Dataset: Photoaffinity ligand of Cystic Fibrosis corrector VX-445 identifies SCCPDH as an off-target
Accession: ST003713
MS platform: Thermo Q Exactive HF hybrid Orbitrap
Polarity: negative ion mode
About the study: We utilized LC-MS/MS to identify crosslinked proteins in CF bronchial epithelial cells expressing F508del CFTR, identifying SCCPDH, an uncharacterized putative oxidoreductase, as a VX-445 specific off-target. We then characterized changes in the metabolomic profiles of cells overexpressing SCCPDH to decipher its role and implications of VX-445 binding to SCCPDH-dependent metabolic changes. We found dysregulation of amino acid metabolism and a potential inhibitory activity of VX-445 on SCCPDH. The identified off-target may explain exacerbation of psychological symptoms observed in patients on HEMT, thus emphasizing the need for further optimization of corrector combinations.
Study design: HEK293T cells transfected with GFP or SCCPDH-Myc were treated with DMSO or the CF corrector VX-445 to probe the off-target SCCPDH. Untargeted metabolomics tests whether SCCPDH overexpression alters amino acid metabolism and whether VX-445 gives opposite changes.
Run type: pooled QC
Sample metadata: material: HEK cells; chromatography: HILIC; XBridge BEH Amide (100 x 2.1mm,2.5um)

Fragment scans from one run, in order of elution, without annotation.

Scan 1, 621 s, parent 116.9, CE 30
mz,intensity
58.5,2
62.3,2
99.9,26
105.0,6
116.9,100

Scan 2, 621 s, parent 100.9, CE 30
mz,intensity
59.8,15
62.9,15
80.4,17
100.9,100

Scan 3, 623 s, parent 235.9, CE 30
mz,intensity
57.1,68
68.1,78
76.4,76
87.9,99
94.1,79
103.9,100
106.9,75
140.2,78

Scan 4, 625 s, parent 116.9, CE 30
mz,intensity
70.7,1
78.1,1
94.7,1
95.5,1
99.9,27
105.0,15
116.9,100

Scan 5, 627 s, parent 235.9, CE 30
mz,intensity
58.3,44
70.3,45
103.9,100
108.8,48
114.9,42
146.9,69
151.2,43
174.4,46
203.5,46
211.1,52
211.4,76
230.0,45

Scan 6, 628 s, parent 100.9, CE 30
mz,intensity
99.9,100
100.9,14
100.9,74

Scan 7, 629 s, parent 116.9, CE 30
mz,intensity
52.7,2
53.8,1
55.9,2
86.1,2
99.9,24
103.1,1
105.0,7
112.5,1
116.9,100

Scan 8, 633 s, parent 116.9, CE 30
mz,intensity
67.7,1
75.9,2
95.1,1
99.9,26
113.2,2
116.9,100

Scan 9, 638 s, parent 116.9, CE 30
mz,intensity
51.4,1
64.3,2
73.0,2
96.7,1
99.9,26
105.0,2
116.9,100

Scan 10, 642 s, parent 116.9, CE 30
mz,intensity
50.0,1
58.1,1
60.9,1
61.9,1
68.2,2
73.5,2
99.9,23
107.7,1
111.4,1
116.9,100

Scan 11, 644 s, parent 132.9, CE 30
mz,intensity
71.0,6
75.9,5
85.1,6
90.2,6
101.7,5
115.0,7
132.9,100
133.0,5

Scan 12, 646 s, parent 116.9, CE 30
mz,intensity
58.1,2
66.4,2
78.5,2
79.1,2
81.9,2
82.3,2
99.9,26
105.0,2
114.7,2
116.9,100

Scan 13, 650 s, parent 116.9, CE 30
mz,intensity
55.5,2
64.5,2
72.4,2
75.2,2
79.1,2
90.1,1
91.6,2
99.9,25
110.0,2
116.9,100

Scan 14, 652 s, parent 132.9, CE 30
mz,intensity
105.3,5
115.0,6
132.9,100
133.0,5

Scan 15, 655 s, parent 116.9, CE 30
mz,intensity
53.7,1
55.1,2
63.8,2
73.4,2
99.9,27
116.9,100

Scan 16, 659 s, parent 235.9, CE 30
mz,intensity
50.8,33
59.4,38
73.3,37
103.9,100
140.8,34
211.3,47
211.4,42

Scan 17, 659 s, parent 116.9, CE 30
mz,intensity
55.2,2
58.7,1
98.7,2
99.9,22
116.9,100

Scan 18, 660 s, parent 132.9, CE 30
mz,intensity
59.1,5
61.7,5
87.7,5
110.5,5
132.9,100

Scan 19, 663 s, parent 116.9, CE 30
mz,intensity
66.8,2
87.6,2
99.9,27
101.1,2
104.2,1
116.9,100

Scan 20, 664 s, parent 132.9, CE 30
mz,intensity
69.1,5
86.4,5
89.7,5
106.9,6
116.5,5
132.9,100

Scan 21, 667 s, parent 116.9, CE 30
mz,intensity
71.3,2
81.5,2
84.4,2
99.9,26
108.6,2
116.9,100

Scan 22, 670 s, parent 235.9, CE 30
mz,intensity
52.9,53
57.5,48
65.0,54
90.9,63
103.9,100
184.8,53
211.4,70

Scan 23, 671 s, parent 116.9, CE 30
mz,intensity
53.8,2
64.1,2
81.0,2
90.8,2
99.9,28
116.9,100

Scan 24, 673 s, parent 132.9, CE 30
mz,intensity
51.8,5
53.7,6
56.0,5
60.8,5
62.4,6
71.0,5
74.6,6
91.4,5
93.0,5
132.9,100

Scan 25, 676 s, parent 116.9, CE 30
mz,intensity
59.6,2
61.3,2
93.6,2
99.9,23
116.9,100

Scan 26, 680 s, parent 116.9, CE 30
mz,intensity
54.9,2
63.3,2
66.1,2
96.9,2
99.9,25
116.9,100

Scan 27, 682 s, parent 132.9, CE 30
mz,intensity
132.9,100

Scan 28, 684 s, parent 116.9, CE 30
mz,intensity
57.1,2
60.6,2
86.7,2
91.3,2
99.9,27
108.8,2
116.9,100

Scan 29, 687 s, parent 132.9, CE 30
mz,intensity
62.5,5
76.9,5
106.0,5
132.9,100

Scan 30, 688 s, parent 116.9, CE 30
mz,intensity
56.9,2
73.1,2
99.9,25
103.7,2
116.9,100

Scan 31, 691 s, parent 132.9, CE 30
mz,intensity
57.0,5
75.6,4
75.9,4
112.0,5
132.9,100

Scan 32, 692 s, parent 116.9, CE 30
mz,intensity
94.6,2
99.9,26
116.9,100

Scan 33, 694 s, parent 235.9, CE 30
mz,intensity
70.7,33
71.6,43
91.3,36
103.9,100
117.8,40
151.4,39
152.9,41
211.4,50

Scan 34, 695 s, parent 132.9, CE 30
mz,intensity
57.1,5
79.6,4
79.9,5
81.5,5
94.3,5
102.2,5
102.5,5
124.9,5
132.9,100

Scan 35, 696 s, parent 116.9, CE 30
mz,intensity
50.9,2
67.2,2
99.9,26
105.3,2
113.3,2
116.9,100

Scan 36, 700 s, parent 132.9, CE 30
mz,intensity
61.3,6
62.8,5
67.8,5
72.4,5
86.3,6
88.1,5
91.0,5
132.9,100

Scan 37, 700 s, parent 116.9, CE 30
mz,intensity
92.0,3
99.9,27
100.7,3
101.5,2
116.9,100

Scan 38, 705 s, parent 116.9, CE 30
mz,intensity
55.9,2
62.6,2
65.9,2
73.0,2
99.0,2
99.9,27
116.9,100

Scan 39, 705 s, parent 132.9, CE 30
mz,intensity
51.7,4
53.1,4
53.4,5
54.1,4
55.2,4
68.5,4
69.3,4
73.1,5
76.6,4
95.0,4
111.7,4
116.6,4
129.3,4
132.9,100

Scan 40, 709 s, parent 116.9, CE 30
mz,intensity
50.9,2
61.9,2
65.6,2
78.6,2
99.9,25
116.9,100

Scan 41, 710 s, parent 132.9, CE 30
mz,intensity
60.1,4
60.9,5
61.8,4
65.3,5
66.0,5
76.6,4
97.0,5
109.6,4
116.3,4
128.1,5
132.9,100

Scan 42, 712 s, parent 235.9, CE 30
mz,intensity
68.6,41
74.6,52
80.5,48
103.9,67
146.9,58
211.4,100

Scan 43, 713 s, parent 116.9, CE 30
mz,intensity
59.9,2
60.6,2
63.4,2
66.9,2
67.6,2
71.4,2
73.0,2
97.4,2
99.9,21
116.9,100

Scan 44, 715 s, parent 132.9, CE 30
mz,intensity
55.0,4
56.0,4
72.5,4
73.2,4
75.2,3
88.7,4
103.1,4
114.4,4
116.5,5
132.9,100

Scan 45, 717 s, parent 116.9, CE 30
mz,intensity
99.9,27
116.9,100

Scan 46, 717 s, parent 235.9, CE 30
mz,intensity
52.2,76
89.5,71
103.9,100
159.4,63
171.9,63

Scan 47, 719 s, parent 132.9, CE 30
mz,intensity
82.1,5
82.2,4
85.7,5
89.8,4
94.9,5
132.9,100

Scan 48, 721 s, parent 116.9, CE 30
mz,intensity
53.0,2
72.6,2
93.4,2
99.9,24
108.4,2
116.9,100

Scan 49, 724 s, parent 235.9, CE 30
mz,intensity
60.7,47
64.1,41
70.1,57
82.6,48
87.9,52
93.2,41
98.8,39
102.9,52
103.9,100
171.5,50
203.3,47

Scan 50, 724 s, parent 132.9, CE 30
mz,intensity
55.9,4
62.3,5
64.7,5
73.3,6
87.9,4
132.9,100

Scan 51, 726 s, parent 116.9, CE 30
mz,intensity
51.8,2
58.4,2
99.9,27
100.9,3
108.1,3
116.9,100

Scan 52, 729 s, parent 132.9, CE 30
mz,intensity
57.2,4
82.2,4
84.5,4
86.4,4
95.7,4
95.7,4
132.9,100

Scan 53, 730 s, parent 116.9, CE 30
mz,intensity
56.4,2
68.5,2
69.1,2
75.0,2
76.1,2
79.0,2
83.5,2
99.9,26
104.3,2
116.9,100

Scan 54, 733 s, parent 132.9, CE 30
mz,intensity
50.5,5
58.3,4
89.2,5
91.0,5
114.6,6
130.4,5
132.9,100
133.1,6

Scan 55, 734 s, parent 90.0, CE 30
mz,intensity
51.8,3
55.8,3
75.9,3
79.4,3
90.0,100

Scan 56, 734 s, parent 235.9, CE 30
mz,intensity
59.7,39
102.9,63
103.9,100

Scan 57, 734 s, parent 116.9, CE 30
mz,intensity
52.4,2
53.9,2
66.7,2
67.2,2
70.8,2
99.9,27
116.9,100

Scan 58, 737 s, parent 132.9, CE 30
mz,intensity
57.5,4
89.6,5
103.1,4
125.7,4
132.9,100

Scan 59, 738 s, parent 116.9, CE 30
mz,intensity
63.8,2
63.9,2
66.8,2
74.9,2
85.7,2
88.0,2
98.3,2
99.9,23
107.9,2
116.9,100

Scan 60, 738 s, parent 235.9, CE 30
mz,intensity
71.6,42
74.5,45
99.3,42
102.9,53
103.9,100
124.2,41
143.8,43
146.9,56

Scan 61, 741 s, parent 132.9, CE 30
mz,intensity
50.9,4
51.7,4
54.0,4
58.1,4
90.0,5
92.6,4
121.1,4
132.6,4
132.9,100
133.0,5

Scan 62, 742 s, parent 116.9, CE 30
mz,intensity
50.9,2
66.7,3
66.9,2
98.1,2
99.9,23
116.9,100

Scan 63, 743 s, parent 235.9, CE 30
mz,intensity
55.5,39
67.9,44
75.8,41
81.7,43
91.6,55
102.9,49
103.4,41
103.9,100
121.9,41
125.3,43
126.7,41
153.4,40
190.8,41
211.4,72

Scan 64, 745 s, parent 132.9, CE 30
mz,intensity
55.0,4
57.6,4
62.4,4
66.5,4
132.9,100

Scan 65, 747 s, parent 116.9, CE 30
mz,intensity
51.4,2
51.9,2
60.5,2
84.9,2
99.9,29
116.9,100

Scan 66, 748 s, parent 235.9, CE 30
mz,intensity
61.1,65
70.4,67
71.5,72
99.8,59
103.9,100
132.2,93
132.4,63
160.1,65
193.0,63
211.1,74
211.4,76

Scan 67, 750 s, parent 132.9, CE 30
mz,intensity
62.5,4
65.1,4
69.1,4
92.7,4
116.0,5
126.8,4
127.1,4
132.9,100

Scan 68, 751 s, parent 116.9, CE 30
mz,intensity
72.8,2
94.4,2
99.9,22
116.9,100

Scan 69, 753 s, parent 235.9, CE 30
mz,intensity
51.6,53
61.3,61
63.5,55
64.8,53
102.9,88
103.9,100
106.9,62
118.0,72
146.9,99
193.4,62
211.4,71

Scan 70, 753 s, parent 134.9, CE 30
mz,intensity
51.2,3
68.0,4
70.2,4
134.9,100
134.9,4

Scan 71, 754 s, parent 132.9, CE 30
mz,intensity
57.6,4
132.9,100

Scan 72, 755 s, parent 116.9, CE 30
mz,intensity
52.9,2
56.4,2
63.8,2
85.1,2
99.9,20
116.9,100

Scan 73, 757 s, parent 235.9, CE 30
mz,intensity
59.1,41
63.5,42
63.7,48
65.4,43
71.0,47
73.4,59
82.6,55
83.6,47
92.0,46
93.6,43
99.8,44
103.9,100
146.9,54
160.1,45

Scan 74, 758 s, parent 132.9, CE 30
mz,intensity
53.3,4
53.5,5
81.8,4
128.1,5
132.9,100

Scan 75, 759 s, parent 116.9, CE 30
mz,intensity
55.3,3
60.2,3
99.9,25
116.9,100

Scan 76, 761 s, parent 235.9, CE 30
mz,intensity
52.6,44
62.0,41
62.8,46
84.3,53
102.9,79
103.9,94
146.9,80
211.4,100

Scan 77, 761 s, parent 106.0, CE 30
mz,intensity
50.2,21
57.6,17
58.8,18
65.0,100
66.0,57
66.4,16
91.1,20
92.2,18
106.0,89

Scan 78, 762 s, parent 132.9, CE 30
mz,intensity
50.8,4
58.3,4
70.6,4
83.6,4
111.4,4
129.3,4
131.1,4
132.9,100

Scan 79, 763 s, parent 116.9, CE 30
mz,intensity
84.9,3
99.9,30
116.9,100

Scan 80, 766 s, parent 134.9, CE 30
mz,intensity
66.4,3
67.5,3
72.2,3
111.4,3
111.6,3
128.3,3
134.9,100

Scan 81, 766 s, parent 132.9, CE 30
mz,intensity
68.2,4
132.9,100

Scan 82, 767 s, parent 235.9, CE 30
mz,intensity
62.1,38
77.1,44
87.9,44
103.9,100
108.0,40
113.9,39
119.0,39
138.2,38
142.8,38
151.8,42
161.0,37
171.8,41
196.1,39
211.9,45

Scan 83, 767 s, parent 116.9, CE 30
mz,intensity
62.8,2
99.9,27
102.7,2
116.9,100

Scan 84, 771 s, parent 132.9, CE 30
mz,intensity
50.4,3
57.9,3
83.7,4
87.1,4
132.9,100

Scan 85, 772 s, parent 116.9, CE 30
mz,intensity
67.6,3
94.2,3
99.9,26
116.9,100

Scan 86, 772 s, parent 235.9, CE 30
mz,intensity
51.0,41
55.9,38
57.1,47
64.8,44
76.7,41
81.7,59
103.9,100
106.9,47
112.7,49
176.9,49

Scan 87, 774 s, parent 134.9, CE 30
mz,intensity
53.7,3
68.4,3
74.4,3
95.7,3
116.6,3
127.2,4
134.9,100
134.9,4

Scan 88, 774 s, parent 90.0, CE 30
mz,intensity
65.7,3
81.8,3
90.0,100

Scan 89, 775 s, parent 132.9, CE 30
mz,intensity
50.5,4
58.2,4
64.9,4
71.8,4
97.7,4
107.7,4
116.3,4
132.9,100

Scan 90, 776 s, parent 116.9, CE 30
mz,intensity
77.1,2
99.9,25
114.4,2
116.9,100

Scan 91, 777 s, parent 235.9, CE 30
mz,intensity
52.3,50
65.0,54
80.7,60
93.3,47
103.9,100
118.5,54
156.6,52
173.4,47
211.4,91
236.3,57
